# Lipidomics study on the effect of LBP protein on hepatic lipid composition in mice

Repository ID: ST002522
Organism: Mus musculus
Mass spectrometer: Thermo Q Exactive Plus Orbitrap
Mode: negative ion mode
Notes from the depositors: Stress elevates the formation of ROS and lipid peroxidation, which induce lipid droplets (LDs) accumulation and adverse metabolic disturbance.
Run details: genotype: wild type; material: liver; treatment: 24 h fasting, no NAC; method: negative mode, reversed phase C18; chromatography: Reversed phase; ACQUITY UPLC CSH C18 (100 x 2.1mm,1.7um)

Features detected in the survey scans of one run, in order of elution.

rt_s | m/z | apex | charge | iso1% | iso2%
68 | 647.290 | 6.7e4 | - | - | -
68 | 513.343 | 6.5e4 | - | - | -
69 | 491.242 | 9.9e5 | 1 | 24 | 6
69 | 280.908 | 1.4e5 | - | - | -
69 | 516.818 | 1.2e5 | - | - | -
69 | 364.869 | 1.1e5 | - | - | -
69 | 531.298 | 1.1e5 | - | - | -
69 | 575.204 | 9.7e4 | - | - | -
69 | 567.295 | 8.7e4 | - | - | -
69 | 331.191 | 8.3e4 | - | - | -
69 | 313.202 | 7.2e4 | - | - | -
69 | 251.060 | 6.7e4 | - | - | -
69 | 280.061 | 6.0e4 | - | - | -
71 | 534.228 | 7.6e5 | 1 | 42 | 9
71 | 420.250 | 4.6e5 | 1 | 23 | -
71 | 374.245 | 2.6e5 | 1 | 23 | -
71 | 471.312 | 2.0e5 | 1 | 36 | -
71 | 351.218 | 1.9e5 | 1 | 21 | -
71 | 377.233 | 1.8e5 | - | - | -
71 | 327.218 | 1.7e5 | - | - | -
71 | 584.807 | 9.8e4 | - | - | -
71 | 371.023 | 9.4e4 | - | - | -
71 | 325.202 | 8.8e4 | - | - | -
71 | 448.831 | 8.6e4 | - | - | -
71 | 355.249 | 7.1e4 | - | - | -
71 | 380.844 | 6.6e4 | - | - | -
71 | 668.768 | 6.6e4 | - | - | -
72 | 236.078 | 5.8e5 | 1 | 11 | 10
72 | 353.233 | 3.9e5 | - | - | -
72 | 395.244 | 1.5e5 | 1 | 24 | -
72 | 304.047 | 1.4e5 | - | - | -
72 | 601.247 | 9.0e4 | - | - | -
72 | 679.370 | 6.9e4 | - | - | -
73 | 499.307 | 9.6e5 | 1 | 36 | -
73 | 267.114 | 5.7e5 | 1 | 18 | -
73 | 501.323 | 5.6e5 | 1 | 37 | -
73 | 459.203 | 2.4e5 | 1 | 25 | -
73 | 309.171 | 2.1e5 | - | - | -
73 | 540.273 | 1.6e5 | - | - | -
73 | 358.206 | 1.1e5 | - | - | -
73 | 349.202 | 1.1e5 | - | - | -
73 | 255.160 | 9.9e4 | - | - | -
73 | 307.191 | 9.1e4 | - | - | -
73 | 375.218 | 8.2e4 | - | - | -
73 | 513.122 | 7.9e4 | - | - | -
73 | 569.310 | 6.7e4 | - | - | -
73 | 465.322 | 6.7e4 | - | - | -
73 | 228.160 | 6.4e4 | - | - | -
73 | 349.109 | 6.3e4 | - | - | -
73 | 253.144 | 6.1e4 | - | - | -
73 | 379.249 | 6.1e4 | - | - | -
73 | 379.212 | 5.8e4 | - | - | -
73 | 473.327 | 5.8e4 | - | - | -
73 | 281.176 | 5.8e4 | - | - | -
75 | 221.154 | 3.7e5 | 1 | 18 | -
75 | 431.184 | 3.5e5 | 1 | 32 | -
75 | 474.198 | 2.4e5 | 1 | 39 | -
75 | 377.137 | 1.1e5 | - | - | -
75 | 437.291 | 1.1e5 | - | - | -
75 | 333.207 | 9.9e4 | - | - | -
75 | 297.153 | 9.9e4 | - | - | -
75 | 445.296 | 7.9e4 | - | - | -
75 | 477.322 | 7.8e4 | 1 | 39 | -
75 | 395.207 | 6.7e4 | - | - | -
75 | 497.349 | 6.7e4 | - | - | -
76 | 239.129 | 9.7e5 | 1 | 15 | -
76 | 236.105 | 6.4e5 | 1 | 11 | -
76 | 335.223 | 5.3e5 | 1 | 27 | -
76 | 371.244 | 5.0e5 | 1 | 24 | -
76 | 257.176 | 1.8e5 | 1 | 14 | -
76 | 220.146 | 1.8e5 | - | - | -
76 | 361.163 | 1.2e5 | - | - | -
76 | 628.326 | 8.1e4 | - | - | -
76 | 516.273 | 7.5e4 | - | - | -
77 | 408.222 | 2.3e5 | 1 | 36 | -
77 | 397.223 | 1.9e5 | 1 | 20 | -
77 | 267.196 | 1.4e5 | - | - | -
77 | 213.149 | 1.4e5 | - | - | -
77 | 372.185 | 1.4e5 | 1 | 37 | -
77 | 287.223 | 1.3e5 | - | - | -
77 | 588.176 | 1.1e5 | 1 | 32 | -
77 | 397.200 | 9.3e4 | - | - | -
79 | 384.221 | 3.8e5 | 1 | 25 | -
79 | 664.066 | 1.6e5 | 1 | 43 | -
79 | 517.317 | 1.3e5 | 1 | 36 | -
79 | 381.226 | 8.8e4 | - | - | -
79 | 578.311 | 6.6e4 | - | - | -
80 | 309.207 | 5.2e5 | 1 | 18 | -
80 | 312.067 | 9.2e4 | - | - | -
80 | 421.224 | 7.7e4 | - | - | -
80 | 263.165 | 7.1e4 | - | - | -
81 | 311.169 | 4.3e5 | 1 | 18 | -
81 | 279.196 | 1.3e5 | - | - | -
83 | 610.316 | 5.6e5 | 1 | 34 | 10
83 | 555.273 | 2.4e5 | 1 | 35 | -
83 | 356.914 | 2.0e5 | 1 | 30 | 17
83 | 643.289 | 1.3e5 | 1 | 36 | -
83 | 703.251 | 1.2e5 | 1 | 39 | -
84 | 586.316 | 6.4e5 | 1 | 35 | -
84 | 265.123 | 4.3e5 | 1 | 22 | -
